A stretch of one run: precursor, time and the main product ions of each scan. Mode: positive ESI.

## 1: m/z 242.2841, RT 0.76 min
MZ                        relative abundance [%]
97.9410                   21
136.9734                  17
137.1339                  18
158.0126                  18
160.9624                  20
168.0967                  18
184.9211                  19
202.1179                  23
212.1452                  19
219.0041                  19
228.9704                  22
236.9286                  18
237.1857                  22
242.2846                  100

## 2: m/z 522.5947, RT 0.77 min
MZ                        relative abundance [%]
218.7777                  31
279.2272                  32
303.0509                  38
335.7727                  30
337.1075                  67
343.0940                  35
344.1774                  35
355.1131                  42
363.0804                  38
365.1310                  100
367.9185                  32
370.9140                  32
435.8995                  32
439.4929                  32

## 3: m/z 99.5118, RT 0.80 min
MZ                        relative abundance [%]
77.5968                   100
79.5013                   100
81.0688                   20
96.5315                   74

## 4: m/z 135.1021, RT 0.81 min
MZ                        relative abundance [%]
81.8835                   43
82.0652                   17
86.0953                   35
89.0581                   100
91.0514                   39
91.0737                   29
106.9922                  24
117.0913                  68
124.8576                  36
131.9710                  31
131.9893                  36
135.1014                  93

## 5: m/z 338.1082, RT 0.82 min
MZ                        relative abundance [%]
117.0856                  36
128.0880                  36
132.1012                  49
145.1080                  34
157.0070                  38
165.0957                  42
169.0826                  38
188.9845                  39
196.1901                  35
203.1761                  37
234.1551                  48
272.2258                  38
304.1591                  42
338.1117                  100

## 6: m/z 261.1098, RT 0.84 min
MZ                        relative abundance [%]
83.0877                   59
97.0283                   55
101.0591                  57
130.0538                  62
153.0567                  58
165.0869                  62
167.0955                  57
171.1101                  66
186.0798                  58
207.1409                  95
210.1173                  70
227.1360                  58
227.1706                  100
230.0303                  59

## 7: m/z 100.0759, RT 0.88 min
MZ                        relative abundance [%]
75.7205                   3
84.2715                   9
100.0761                  100

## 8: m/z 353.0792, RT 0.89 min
MZ                        relative abundance [%]
116.0746                  38
136.0763                  43
149.0716                  46
181.0872                  53
195.0629                  60
212.0668                  46
218.0723                  45
237.0687                  52
239.0844                  39
254.1519                  47
255.0687                  42
335.1752                  41
335.2298                  40
353.0740                  100

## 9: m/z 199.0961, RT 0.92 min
MZ                        relative abundance [%]
91.0643                   52
111.0835                  50
119.0969                  63
122.1074                  55
125.0613                  100
134.0713                  51
140.0805                  54
143.0608                  50
155.0677                  53
158.1150                  49
181.0833                  94
182.0532                  71
183.0960                  51
199.0934                  99

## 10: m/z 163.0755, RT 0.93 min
MZ                        relative abundance [%]
81.0204                   25
84.9573                   21
84.9738                   24
91.0566                   22
99.0814                   23
105.0330                  100
109.1081                  25
120.0794                  21
127.0820                  23
145.1271                  20
146.0559                  24
147.0710                  47
151.0441                  20
163.0764                  91

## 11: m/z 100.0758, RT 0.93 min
MZ                        relative abundance [%]
95.2118                   22
96.7621                   20
100.0766                  100

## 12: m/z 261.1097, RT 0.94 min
MZ                        relative abundance [%]
91.0585                   28
114.0892                  27
129.1318                  27
153.0993                  30
171.1178                  30
175.0065                  31
193.0645                  33
199.0685                  36
209.0782                  33
209.1513                  27
228.1737                  30
243.1497                  33
245.1750                  28
261.1107                  100

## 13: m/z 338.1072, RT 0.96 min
MZ                        relative abundance [%]
100.0733                  83
101.0590                  61
116.9652                  50
120.0819                  71
149.0599                  57
166.0811                  60
172.0734                  56
183.0940                  57
188.0712                  63
205.0905                  51
225.1111                  100
239.1398                  61
265.0840                  58
301.1020                  54

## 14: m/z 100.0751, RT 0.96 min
MZ                        relative abundance [%]
81.0652                   21
88.0262                   35
100.0747                  100

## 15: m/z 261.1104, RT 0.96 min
MZ                        relative abundance [%]
95.0916                   38
102.9958                  46
113.0892                  35
131.0386                  35
147.1362                  39
167.0851                  36
198.1137                  35
205.1873                  35
207.1370                  34
209.1157                  39
209.1473                  35
223.1420                  34
227.1640                  52
261.1071                  100

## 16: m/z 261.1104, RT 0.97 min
MZ                        relative abundance [%]
97.0734                   72
99.0462                   81
109.1041                  92
113.0935                  75
132.1023                  100
135.0815                  76
157.0894                  72
162.1526                  72
181.0497                  72
199.1080                  71
215.0360                  76
225.1035                  74
227.1644                  74
245.1399                  75

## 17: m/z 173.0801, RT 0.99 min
MZ                        relative abundance [%]
95.0529                   39
99.0835                   38
107.0848                  39
109.0688                  39
111.0836                  45
114.0915                  68
126.0980                  45
130.1278                  39
155.1038                  80
156.1415                  53
157.0869                  56
157.1243                  50
161.0709                  47
173.0770                  100

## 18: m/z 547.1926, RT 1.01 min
MZ                        relative abundance [%]
105.0355                  9
160.9903                  10
181.0088                  10
186.9896                  10
198.1247                  9
199.0913                  10
205.0965                  10
233.0858                  18
331.0793                  10
336.1846                  12
337.1032                  100
338.1104                  26
364.3127                  9
445.1205                  9

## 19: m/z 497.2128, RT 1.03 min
MZ                        relative abundance [%]
133.0490                  24
135.8820                  21
185.0805                  62
186.0809                  32
209.0849                  28
223.0917                  29
261.1113                  32
263.0744                  21
281.1042                  34
337.0160                  21
337.1040                  100
338.1188                  33
339.1124                  24
354.9933                  23

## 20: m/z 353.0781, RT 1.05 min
MZ                        relative abundance [%]
114.0921                  100
115.0681                  55
117.0921                  64
174.0455                  59
181.0969                  45
183.1027                  57
218.1547                  47
220.1175                  51
223.1026                  58
272.1341                  57
295.0342                  64
319.0795                  52
351.2102                  65
353.0730                  66

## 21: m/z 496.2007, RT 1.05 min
MZ                        relative abundance [%]
117.1007                  18
147.1507                  19
150.8683                  19
163.0626                  18
181.0915                  23
185.0798                  45
227.0908                  35
281.1064                  52
283.1473                  20
283.1707                  19
297.1414                  20
337.1067                  100
338.1118                  24
434.0461                  18

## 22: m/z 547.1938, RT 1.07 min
MZ                        relative abundance [%]
132.9825                  8
149.0596                  8
157.9876                  9
163.0753                  16
188.0755                  10
233.0769                  24
246.0851                  10
319.1969                  11
336.8373                  8
337.1048                  100
338.1080                  23
339.1031                  10
383.1189                  8
511.0729                  10

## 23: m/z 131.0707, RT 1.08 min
MZ                        relative abundance [%]
86.0971                   47
110.0244                  40
111.0165                  38
113.0604                  100
114.0936                  38

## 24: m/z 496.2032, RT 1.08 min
MZ                        relative abundance [%]
150.0759                  13
160.9650                  13
163.0753                  12
185.0818                  23
190.0766                  14
197.0879                  13
227.0911                  15
267.1464                  12
317.1210                  14
323.0728                  14
337.1038                  100
338.1066                  23
347.1420                  15
395.0668                  12

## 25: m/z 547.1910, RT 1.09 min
MZ                        relative abundance [%]
129.1048                  11
163.0576                  11
188.2284                  9
233.0729                  21
234.0862                  11
251.0906                  11
337.1036                  100
338.1109                  22
338.1745                  11
339.1178                  17
340.1216                  16
348.1906                  10
367.1030                  11
459.7674                  12

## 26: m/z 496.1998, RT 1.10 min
MZ                        relative abundance [%]
133.0513                  20
167.0648                  31
185.0799                  71
211.8963                  20
227.0950                  18
261.1132                  25
269.1483                  18
281.1366                  21
289.0620                  18
330.1250                  18
337.1037                  100
337.1444                  18
338.1072                  25
338.1650                  18

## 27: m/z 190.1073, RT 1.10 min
MZ                        relative abundance [%]
97.8742                   68
97.9627                   77
109.1000                  100
111.0455                  90
130.0984                  92
130.9682                  82
137.0616                  80
145.1010                  85
149.9544                  71
155.0767                  69
159.0739                  68
167.9671                  75
173.0807                  89
190.1052                  70

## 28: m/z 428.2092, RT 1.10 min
MZ                        relative abundance [%]
114.0907                  100
149.0610                  21
149.0839                  18
150.0783                  20
155.0727                  20
181.0756                  21
188.0730                  30
225.1094                  32
227.0883                  19
267.1204                  18
308.0060                  20
351.1198                  22
365.0929                  23
372.1633                  19

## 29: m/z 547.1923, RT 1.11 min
MZ                        relative abundance [%]
106.0362                  7
132.0785                  9
173.0922                  7
184.1029                  7
197.0851                  7
233.0785                  25
239.0509                  8
239.1031                  8
286.9838                  9
337.1033                  100
338.1138                  23
339.1138                  8
395.1102                  8
531.1500                  7

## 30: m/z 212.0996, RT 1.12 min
MZ                        relative abundance [%]
105.0344                  20
106.0362                  5
111.0857                  6
116.1154                  6
125.0594                  6
149.0591                  100
150.0656                  20
151.0391                  9
151.0638                  5
153.0565                  6
153.0937                  9
168.0503                  6
185.0455                  5
195.1558                  6

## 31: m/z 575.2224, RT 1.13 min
MZ                        relative abundance [%]
86.0954                   20
180.0578                  21
243.1283                  23
272.8922                  19
308.1595                  21
330.9164                  22
337.1082                  100
338.1008                  26
388.1117                  23
413.0960                  21
414.2565                  20
415.1107                  20
416.1198                  20
514.2776                  19

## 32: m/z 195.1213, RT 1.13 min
MZ                        relative abundance [%]
83.0479                   67
95.0510                   65
111.0794                  94
112.0516                  76
114.0999                  65
119.0883                  60
125.0630                  73
132.0488                  100
136.0786                  80
137.0804                  86
139.0401                  87
153.9434                  71
171.9604                  80
179.0884                  76

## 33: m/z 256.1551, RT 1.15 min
MZ                        relative abundance [%]
85.0325                   22
96.0536                   22
99.0834                   23
100.0733                  22
112.1104                  23
163.0746                  100
197.0138                  23
201.8353                  24
221.1451                  21
223.1688                  21
237.2652                  21
239.1311                  82
240.1653                  21
251.0432                  19

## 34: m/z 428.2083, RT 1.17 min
MZ                        relative abundance [%]
114.0906                  100
115.0952                  17
149.0621                  19
150.0611                  16
161.0052                  14
219.1599                  18
226.1125                  14
228.1558                  19
237.0784                  18
259.0528                  17
265.1451                  16
335.0152                  19
402.1748                  16
426.1632                  16

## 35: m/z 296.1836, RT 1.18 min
MZ                        relative abundance [%]
85.0600                   52
95.0838                   51
114.0956                  61
121.0848                  93
126.8401                  56
133.0993                  49
166.0614                  55
167.0389                  60
183.0987                  100
188.0892                  73
206.0710                  61
221.1195                  57
235.0473                  56
255.0084                  50

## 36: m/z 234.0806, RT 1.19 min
MZ                        relative abundance [%]
97.0636                   42
143.1083                  38
159.0649                  38
159.1265                  40
167.1083                  41
171.1075                  40
183.9006                  42
184.1136                  41
189.0802                  45
201.0791                  38
217.0842                  44
217.1575                  44
222.0654                  40
234.0828                  100

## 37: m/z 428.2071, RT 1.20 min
MZ                        relative abundance [%]
95.0877                   29
113.1061                  29
114.0917                  100
115.0962                  85
149.0591                  24
171.0633                  25
183.0997                  49
225.1113                  40
239.0108                  24
267.1267                  26
267.1551                  39
269.1342                  33
385.0355                  28
393.1840                  26

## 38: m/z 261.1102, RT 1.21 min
MZ                        relative abundance [%]
90.0559                   28
99.0438                   28
113.1272                  32
125.0976                  29
127.0731                  29
132.1024                  43
133.0970                  33
150.9635                  31
197.9118                  37
213.1132                  31
226.1513                  30
227.0970                  33
243.0630                  31
261.1090                  100

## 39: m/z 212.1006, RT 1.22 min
MZ                        relative abundance [%]
83.9361                   7
105.0338                  41
107.0558                  6
109.1040                  7
123.0427                  8
126.9655                  6
149.0597                  100
150.0600                  17
165.0545                  9
171.0294                  6
181.0785                  6
193.0897                  7
195.1061                  9
195.1279                  7

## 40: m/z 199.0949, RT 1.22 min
MZ                        relative abundance [%]
85.0673                   52
89.0625                   47
102.0919                  63
116.9695                  47
120.0642                  50
121.0967                  50
135.1252                  49
137.1059                  59
139.0822                  62
140.0440                  50
175.0302                  65
183.0576                  52
183.0986                  72
199.0943                  100

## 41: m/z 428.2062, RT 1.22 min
MZ                        relative abundance [%]
97.0635                   26
114.0914                  100
137.0896                  28
149.0631                  42
153.0369                  24
179.0108                  35
183.1049                  53
217.0900                  28
218.1385                  24
233.0761                  53
289.0144                  24
320.1562                  22
344.1033                  22
402.1429                  23

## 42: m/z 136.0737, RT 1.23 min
MZ                        relative abundance [%]
89.0578                   16
91.0561                   33
93.0688                   10
107.9958                  10
109.0707                  17
116.9952                  12
119.0534                  12
127.0730                  13
136.0754                  100

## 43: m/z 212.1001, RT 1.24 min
MZ                        relative abundance [%]
84.9591                   5
95.0527                   5
105.0331                  35
116.1024                  5
149.0596                  100
150.0619                  14
151.0831                  5
170.0921                  5
171.0969                  5
173.1599                  6
192.1071                  5
194.1321                  5
195.1306                  5
202.0781                  5

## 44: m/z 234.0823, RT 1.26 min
MZ                        relative abundance [%]
79.0234                   68
101.0640                  74
111.0771                  65
112.0703                  81
121.0311                  69
125.0175                  68
133.0855                  62
136.0751                  77
171.0995                  71
189.0226                  81
195.2111                  60
199.0993                  73
217.1426                  74
234.0792                  100

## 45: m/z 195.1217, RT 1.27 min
MZ                        relative abundance [%]
89.0569                   29
93.0689                   29
99.0794                   34
99.0932                   31
107.0456                  32
110.9996                  40
112.0872                  30
117.0640                  27
153.9407                  27
165.1149                  33
167.1365                  37
177.1273                  38
179.0932                  27
195.1244                  100

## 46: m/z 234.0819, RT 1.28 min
MZ                        relative abundance [%]
75.9385                   43
103.0482                  37
119.0881                  37
137.0941                  34
173.0501                  36
194.1764                  37
198.0432                  34
199.0941                  54
207.1080                  38
208.8827                  36
211.0605                  36
217.0489                  37
217.1071                  34
234.0807                  100

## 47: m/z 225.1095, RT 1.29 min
MZ                        relative abundance [%]
105.0374                  55
105.0679                  42
111.0750                  45
114.0934                  34
129.0575                  37
134.0895                  35
151.0719                  42
167.0722                  45
167.1390                  42
175.0748                  34
192.0410                  37
207.0511                  48
207.1109                  35
225.1065                  100

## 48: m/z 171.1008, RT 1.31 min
MZ                        relative abundance [%]
85.0616                   31
95.0469                   28
110.1237                  51
111.0854                  39
119.0836                  34
125.1018                  28
128.9848                  24
135.0395                  30
141.0489                  43
143.9750                  44
147.0227                  29
153.0900                  100
155.0674                  57
155.1045                  48

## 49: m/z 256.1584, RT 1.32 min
MZ                        relative abundance [%]
89.0643                   27
99.0793                   31
105.0327                  54
111.0456                  32
113.0552                  28
117.0889                  35
127.0594                  30
149.0617                  27
163.0718                  100
164.0818                  31
164.1582                  30
193.0808                  26
239.1451                  51
240.1541                  27

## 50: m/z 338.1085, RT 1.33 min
MZ                        relative abundance [%]
110.1028                  39
115.0764                  44
120.0788                  36
166.0947                  48
167.0721                  43
181.0748                  51
211.0950                  39
220.1289                  34
225.1029                  36
246.9522                  37
275.0501                  34
285.0164                  36
291.1437                  36
338.1049                  100

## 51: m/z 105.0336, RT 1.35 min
MZ                        relative abundance [%]
105.0335                  100
105.0707                  31

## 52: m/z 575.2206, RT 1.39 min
MZ                        relative abundance [%]
131.1136                  55
163.0725                  41
202.9947                  61
229.0392                  41
263.0804                  38
263.2514                  42
297.1234                  45
332.1864                  38
337.1073                  100
338.1133                  89
365.1372                  76
382.9781                  39
399.1106                  62
434.9862                  57

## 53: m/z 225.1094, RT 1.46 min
MZ                        relative abundance [%]
107.0475                  37
109.0623                  30
121.0637                  29
137.0941                  33
151.1165                  32
163.0901                  30
167.0721                  35
182.0475                  32
190.1310                  29
191.0064                  32
197.0428                  36
213.0316                  37
214.0978                  30
225.1077                  100

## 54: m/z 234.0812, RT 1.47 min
MZ                        relative abundance [%]
78.8697                   42
84.0454                   35
109.0748                  33
109.8756                  36
113.0701                  39
148.0321                  37
153.0860                  35
157.1040                  46
163.0674                  33
165.1327                  40
199.0924                  72
217.0947                  34
217.1154                  80
234.0834                  100

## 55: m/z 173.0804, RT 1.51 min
MZ                        relative abundance [%]
105.0374                  32
109.1060                  24
111.0436                  25
114.1008                  25
121.0660                  26
127.0410                  23
127.0765                  80
137.0578                  43
139.0821                  28
152.0547                  36
154.1035                  27
155.0669                  65
155.1082                  100
173.0789                  76

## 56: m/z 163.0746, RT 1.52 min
MZ                        relative abundance [%]
75.0283                   22
91.0356                   28
97.0262                   29
105.0338                  100
117.0886                  27
125.0040                  25
126.1200                  31
128.0766                  24
136.0695                  32
139.9790                  24
140.0025                  24
140.0308                  23
151.0219                  27
163.0745                  56

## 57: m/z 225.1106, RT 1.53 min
MZ                        relative abundance [%]
105.0364                  38
127.1149                  30
133.0670                  28
135.0788                  27
137.1010                  33
139.0820                  34
155.0377                  31
159.9799                  28
189.1290                  43
190.0899                  27
207.0936                  38
209.1326                  36
209.1545                  28
225.1108                  100

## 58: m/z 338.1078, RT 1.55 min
MZ                        relative abundance [%]
99.0457                   18
125.0997                  17
130.0890                  19
137.0604                  18
151.0904                  22
170.1101                  18
175.0774                  19
185.0694                  21
205.0219                  19
217.0781                  21
224.0127                  20
283.8732                  21
319.2850                  29
338.1060                  100

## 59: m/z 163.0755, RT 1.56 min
MZ                        relative abundance [%]
99.0833                   18
101.1099                  26
105.0318                  56
106.0380                  22
107.0723                  21
113.0130                  21
114.9741                  18
118.0490                  27
127.0968                  22
129.1023                  24
131.0362                  28
139.0375                  20
145.0863                  21
163.0754                  100

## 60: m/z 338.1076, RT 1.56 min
MZ                        relative abundance [%]
136.0718                  28
138.9414                  37
147.0733                  32
167.0592                  32
175.0405                  30
195.0693                  25
218.0398                  28
234.0971                  28
249.0498                  26
268.0693                  28
279.1303                  25
317.0723                  27
336.1582                  28
338.1083                  100

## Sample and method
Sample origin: Homo sapiens
MS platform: maXis
Preparation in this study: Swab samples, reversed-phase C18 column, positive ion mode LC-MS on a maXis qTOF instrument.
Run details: material: skin swab, foot; method: C18 column, positive mode, maXis
Dataset: Surferbiome Morocco
Accession: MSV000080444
